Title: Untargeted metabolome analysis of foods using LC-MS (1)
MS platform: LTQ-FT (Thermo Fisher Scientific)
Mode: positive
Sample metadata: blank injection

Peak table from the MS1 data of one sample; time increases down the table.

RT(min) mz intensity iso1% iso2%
18.80 690.523 4.4e3 - -
18.80 552.421 3.1e3 - -
18.84 613.800 4.6e3 - -
18.92 613.782 2.8e3 - -
19.21 690.512 3.2e3 - -
19.21 613.791 3.1e3 - -
19.21 789.149 2.7e3 - -
19.33 424.944 2.5e3 - -
19.37 325.210 2.5e3 - -
19.41 690.547 3.3e3 - -
19.57 690.503 3.9e3 - -
19.74 613.825 4.6e3 - -
19.74 424.960 2.7e3 - -
19.82 613.809 4.8e3 - -
19.82 690.533 4.4e3 - -
19.82 789.176 3.3e3 - -
19.82 552.429 3.0e3 - -
20.03 690.548 4.0e3 - -
20.03 789.194 3.3e3 - -
20.07 613.821 4.0e3 - -
20.19 613.835 4.6e3 - -
20.19 690.562 4.4e3 - -
20.19 789.211 3.4e3 - -
20.19 552.451 3.2e3 - -
20.19 424.967 2.7e3 - -
20.23 249.206 2.9e3 - -
20.28 613.842 2.6e3 - -
20.36 552.442 3.2e3 - -
20.40 613.825 3.8e3 - -
20.48 613.801 3.7e3 - -
20.88 613.788 3.5e3 - -
20.96 690.515 4.3e3 - -
20.96 613.795 3.9e3 - -
20.96 789.155 3.0e3 - -
20.96 552.416 3.0e3 - -
21.04 325.210 2.5e3 - -
21.20 613.768 2.9e3 - -
21.49 690.528 3.6e3 - -
21.59 789.187 3.1e3 - -
21.59 552.438 2.9e3 - -
21.70 690.550 4.2e3 - -
21.70 552.447 2.7e3 - -
21.74 613.836 2.8e3 - -
21.91 690.557 4.4e3 - -
21.91 613.829 4.2e3 - -
21.91 789.202 3.0e3 - -
21.99 249.206 2.6e3 - -
22.11 613.782 3.6e3 - -
22.15 690.520 4.2e3 - -
22.15 613.798 3.9e3 - -
22.15 789.165 3.0e3 - -
22.15 552.423 2.5e3 - -
22.19 249.206 2.7e3 - -
22.32 613.841 3.1e3 - -
22.40 613.821 4.2e3 - -
22.40 789.185 2.8e3 - -
22.48 690.553 3.9e3 - -
22.48 552.442 2.7e3 - -
22.48 325.210 2.6e3 - -
22.69 613.807 3.2e3 - -
22.78 789.213 2.7e3 - -
22.78 249.206 2.6e3 - -
22.82 690.554 3.9e3 - -
22.82 613.828 3.6e3 - -
22.82 552.448 2.7e3 - -
23.07 690.522 3.7e3 - -
23.07 789.165 2.9e3 - -
23.15 690.544 3.4e3 - -
23.23 249.206 3.0e3 - -
23.36 690.515 3.8e3 - -
23.36 613.796 3.5e3 - -
23.36 789.157 2.9e3 - -
23.40 613.812 4.7e3 - -
23.40 789.178 3.4e3 - -
23.44 690.534 5.0e3 - -
23.48 552.432 3.1e3 - -
23.48 424.952 2.9e3 - -
23.48 394.599 2.8e3 - -
23.56 690.542 4.6e3 - -
23.56 789.192 3.9e3 - -
23.56 552.438 3.0e3 - -
23.60 199.988 5.3e3 - -
23.60 690.550 5.3e3 - -
23.60 274.006 5.1e3 - -
23.60 613.826 5.1e3 - -
23.60 199.987 4.9e3 - -
23.60 227.983 4.7e3 - -
23.60 303.883 4.3e3 - -
23.60 552.445 3.3e3 - -
23.60 394.609 2.5e3 - -
23.80 690.518 4.9e3 - -
23.80 613.800 4.6e3 - -
23.80 789.164 3.7e3 - -
23.80 552.420 3.0e3 - -
23.88 613.777 3.6e3 - -
23.88 789.131 2.8e3 - -
23.92 227.983 3.4e3 - -
24.04 690.487 2.7e3 - -
24.16 789.154 3.2e3 - -
24.20 613.807 3.6e3 - -
24.20 789.173 2.8e3 - -
24.28 552.432 2.6e3 - -
24.37 690.492 2.9e3 - -
24.41 249.206 2.5e3 - -
24.45 690.520 4.6e3 - -
24.61 690.501 4.2e3 - -
24.61 552.406 3.1e3 - -
24.61 394.577 2.6e3 - -
24.61 424.928 2.5e3 - -
24.65 613.780 4.5e3 - -
24.78 690.481 3.2e3 - -
24.90 613.763 3.4e3 - -
25.45 613.799 4.2e3 - -
25.45 690.518 4.2e3 - -
25.45 789.153 3.3e3 - -
25.45 552.418 2.7e3 - -
25.56 690.505 4.5e3 - -
25.56 613.780 4.4e3 - -
25.56 789.143 3.2e3 - -
25.56 552.407 3.1e3 - -
25.56 424.928 2.5e3 - -
25.56 394.577 2.5e3 - -
25.60 249.206 2.5e3 - -
25.73 613.759 2.6e3 - -
25.77 392.287 3.4e3 - -
25.81 690.516 3.8e3 - -
25.84 613.796 3.1e3 - -
25.88 274.006 4.0e3 - -
25.92 227.983 5.4e3 - -
25.92 199.988 4.9e3 - -
25.92 613.787 4.3e3 - -
25.92 199.987 3.0e3 - -
25.96 613.805 4.6e3 - -
25.96 552.429 3.3e3 - -
25.96 424.946 2.6e3 - -
25.96 394.594 2.6e3 - -
26.00 789.170 3.1e3 - -
26.04 613.816 4.1e3 - -
26.04 325.210 2.8e3 - -
26.04 552.436 2.7e3 - -
26.12 552.425 3.1e3 - -
26.20 690.508 4.1e3 - -
26.35 613.795 4.2e3 - -
26.35 552.417 2.8e3 - -
26.39 613.764 2.9e3 - -
26.39 690.484 2.7e3 - -
26.43 690.504 4.1e3 - -
26.48 552.407 2.6e3 - -
26.51 613.813 3.7e3 - -
26.51 249.206 2.7e3 - -
26.51 552.435 2.5e3 - -
26.59 613.799 3.5e3 - -
26.63 690.514 4.0e3 - -
26.63 789.157 3.1e3 - -
26.67 552.413 2.6e3 - -
26.83 613.788 4.3e3 - -
26.83 789.145 3.3e3 - -
27.04 613.761 3.2e3 - -
27.12 690.509 2.5e3 - -
27.24 690.494 4.4e3 - -
27.24 789.129 3.4e3 - -
27.24 552.400 3.0e3 - -
27.24 394.575 2.5e3 - -
27.28 613.777 4.4e3 - -
27.28 424.927 2.7e3 - -
27.48 613.796 4.4e3 - -
27.48 690.520 4.4e3 - -
27.48 789.164 3.3e3 - -
27.48 424.943 2.5e3 - -
27.56 325.210 2.5e3 - -
27.76 690.497 4.2e3 - -
27.76 613.778 4.0e3 - -
27.76 552.402 3.0e3 - -
27.84 613.808 3.6e3 - -
27.92 690.529 3.8e3 - -
27.92 552.428 2.5e3 - -
28.08 690.501 3.5e3 - -
28.12 690.479 3.8e3 - -
28.12 613.763 3.6e3 - -
28.12 789.114 2.9e3 - -
28.20 690.515 4.6e3 - -
28.20 552.419 3.1e3 - -
28.24 613.790 4.1e3 - -
28.40 552.437 2.9e3 - -
28.40 789.184 2.8e3 - -
28.45 552.411 2.7e3 - -
28.52 690.522 3.0e3 - -
28.60 249.206 2.9e3 - -
28.80 227.983 5.7e3 - -
28.80 199.987 4.3e3 - -
28.80 274.006 3.9e3 - -
28.80 303.883 3.3e3 - -
28.84 613.773 5.4e3 - -
28.84 690.494 5.2e3 - -
28.84 789.131 3.8e3 - -
28.84 552.397 3.2e3 - -
28.84 394.572 3.0e3 - -
28.84 424.925 2.9e3 - -
28.92 392.287 3.9e3 15 -
28.96 227.983 6.0e3 - -
29.03 690.475 2.8e3 - -
29.15 325.210 2.5e3 - -
29.19 249.206 2.8e3 - -
29.19 552.405 2.5e3 - -
29.28 613.796 4.6e3 - -
29.28 394.590 2.8e3 - -
29.32 690.518 4.7e3 - -
29.32 789.165 3.2e3 - -
29.32 552.418 3.0e3 - -
29.36 552.413 2.5e3 - -
29.60 552.426 2.8e3 - -
29.80 613.803 4.5e3 - -
29.80 552.427 3.1e3 - -
30.00 613.807 3.9e3 - -
30.00 424.944 2.7e3 - -
30.00 227.983 2.6e3 - -
30.04 552.407 3.1e3 - -
30.08 552.420 3.0e3 - -
30.12 552.433 2.5e3 - -
30.19 690.479 2.8e3 - -
30.19 613.763 2.7e3 - -
30.19 690.495 2.6e3 - -
30.31 789.138 2.8e3 - -
30.35 613.791 4.3e3 - -
30.43 690.508 4.4e3 - -
30.43 789.149 3.2e3 - -
30.43 552.411 2.8e3 - -
30.55 613.804 4.1e3 - -
30.55 424.948 2.7e3 - -
30.59 690.543 3.7e3 - -
30.63 613.816 3.6e3 - -
30.67 613.788 3.2e3 - -
30.82 552.426 3.2e3 - -
30.85 613.794 4.9e3 - -
30.85 789.160 3.6e3 - -
30.85 424.937 2.8e3 - -
30.85 394.585 2.6e3 - -
30.89 690.516 5.1e3 - -
30.89 552.420 3.2e3 - -
30.97 613.788 4.7e3 - -
30.97 789.148 3.6e3 - -
30.97 552.411 3.2e3 - -
30.97 227.982 2.6e3 - -
31.01 394.591 2.9e3 - -
31.01 424.944 2.8e3 - -
31.05 690.479 4.4e3 - -
31.05 249.206 3.1e3 - -
31.05 199.987 2.8e3 - -
31.09 613.804 5.1e3 - -
31.09 690.530 4.9e3 - -
31.09 199.988 4.3e3 - -
31.09 227.983 3.6e3 - -
31.12 690.521 4.7e3 - -
31.12 1381.003 2.5e3 - -
31.25 690.497 4.0e3 - -
31.60 613.781 5.2e3 - -
31.60 552.405 3.6e3 - -
31.60 424.929 3.2e3 - -
31.60 394.577 2.8e3 - -
31.95 613.810 4.6e3 - -
31.95 424.949 2.5e3 - -
31.99 789.183 3.4e3 - -
32.07 690.540 4.5e3 - -
32.07 613.818 4.2e3 - -
32.07 552.436 3.1e3 - -
32.17 249.206 2.8e3 - -
32.17 789.151 2.7e3 - -
32.21 690.508 4.1e3 - -
32.28 789.167 2.9e3 - -
32.32 690.519 4.1e3 - -
32.36 613.798 3.7e3 - -
32.51 690.565 4.2e3 - -
32.51 613.837 3.9e3 - -
32.57 613.791 4.7e3 - -
32.57 424.937 2.5e3 - -
32.72 613.825 4.5e3 - -
32.72 690.551 4.2e3 - -
32.83 789.163 2.6e3 - -
32.90 552.440 2.9e3 - -
32.94 613.811 4.8e3 - -
32.94 552.433 3.3e3 - -
32.94 789.179 3.3e3 - -
32.97 690.534 4.7e3 - -
33.01 789.134 3.5e3 - -
33.01 394.577 2.8e3 - -
33.08 613.787 4.6e3 - -
33.11 690.510 5.5e3 - -
33.11 613.793 5.1e3 - -
33.11 789.149 3.8e3 - -
33.11 552.418 3.5e3 - -
33.11 424.938 3.1e3 - -
33.11 394.586 2.9e3 - -
33.23 325.210 2.7e3 - -
33.26 613.809 4.4e3 - -
33.26 552.426 3.1e3 - -
33.26 789.171 3.1e3 - -
33.30 552.412 3.2e3 - -
33.38 789.133 3.0e3 - -
33.58 552.406 2.9e3 - -
33.66 690.509 4.8e3 - -
33.70 690.486 3.9e3 - -
33.70 613.770 3.6e3 - -
33.73 690.528 4.9e3 - -
33.73 325.210 2.6e3 - -
33.77 424.944 2.6e3 - -
33.89 552.412 2.7e3 - -
33.95 227.983 3.0e3 - -
33.98 249.206 2.9e3 - -
34.11 552.423 3.2e3 - -
34.21 789.169 3.4e3 - -
34.24 690.526 5.2e3 - -
34.24 613.803 4.7e3 - -
34.24 1381.004 2.4e3 - -
34.40 690.516 4.8e3 - -
34.51 690.507 4.6e3 - -
34.51 552.413 3.2e3 - -
34.51 394.583 2.7e3 - -
34.61 249.206 2.9e3 - -
34.61 394.599 2.5e3 - -
34.71 424.949 2.6e3 - -
34.78 552.413 3.1e3 - -
34.82 613.786 4.9e3 - -
34.82 552.404 2.5e3 - -
34.86 325.210 2.6e3 - -
34.89 392.287 4.1e3 - -
34.96 789.171 3.3e3 - -
34.96 424.946 3.0e3 - -
34.96 394.596 2.9e3 - -
35.04 690.528 4.5e3 - -
35.04 613.806 4.4e3 - -
35.11 690.517 4.3e3 - -
35.11 613.796 4.0e3 - -
35.11 249.206 2.9e3 - -
35.14 424.959 2.6e3 - -
35.18 690.540 4.9e3 - -
35.18 789.187 3.6e3 - -
35.25 690.553 4.6e3 - -
35.25 552.443 3.5e3 - -
35.25 424.963 2.7e3 - -
35.33 690.528 4.8e3 - -
35.33 789.171 3.2e3 - -
35.37 249.206 2.5e3 - -
35.40 690.509 2.8e3 - -
35.52 613.816 5.4e3 - -
35.52 552.429 3.4e3 - -
35.52 394.601 3.1e3 - -
35.52 424.952 2.8e3 - -
35.59 789.197 3.0e3 - -
35.59 552.442 2.5e3 - -
35.71 690.508 3.5e3 - -
35.71 613.789 3.1e3 - -
35.74 249.206 3.0e3 - -
35.78 789.173 3.6e3 - -
35.82 690.530 5.1e3 - -
35.82 613.807 4.8e3 - -
35.82 394.594 2.6e3 - -
35.82 1381.006 2.6e3 - -
35.93 424.944 2.5e3 - -
35.96 789.156 3.5e3 - -
36.03 613.830 3.1e3 - -
36.03 690.558 2.7e3 - -
36.15 249.206 2.6e3 - -
36.19 690.512 5.2e3 - -
36.19 613.791 4.7e3 - -
36.19 789.148 3.8e3 - -
36.19 552.412 3.2e3 - -
36.22 424.937 2.9e3 - -
36.37 613.774 3.2e3 - -
36.41 613.784 3.6e3 - -
36.52 198.185 2.8e3 - -
36.56 690.483 4.6e3 - -
36.56 613.765 4.3e3 - -
36.56 789.122 3.3e3 - -
36.56 552.390 2.8e3 - -
36.64 613.756 4.2e3 - -
36.64 325.210 2.5e3 - -
36.71 552.408 3.2e3 - -
36.71 249.206 2.5e3 - -
36.75 613.785 4.4e3 - -
36.75 690.501 4.2e3 - -
36.75 198.185 2.6e3 - -
36.82 613.791 4.5e3 - -
36.82 552.415 3.0e3 - -
36.86 227.983 4.6e3 - -
36.86 199.988 4.1e3 - -
36.86 199.987 2.8e3 - -
36.89 1380.978 2.7e3 - -
36.93 690.513 5.2e3 - -
36.97 789.152 3.4e3 - -
37.00 613.817 2.6e3 - -
37.04 613.805 4.2e3 - -
37.12 613.759 3.6e3 - -
37.12 690.490 2.8e3 - -
37.16 613.780 4.6e3 - -
37.16 789.139 3.5e3 - -
37.20 424.929 2.6e3 - -
37.20 198.185 2.5e3 - -
37.27 424.951 2.8e3 - -
37.38 552.420 3.4e3 - -
37.46 394.588 2.7e3 - -
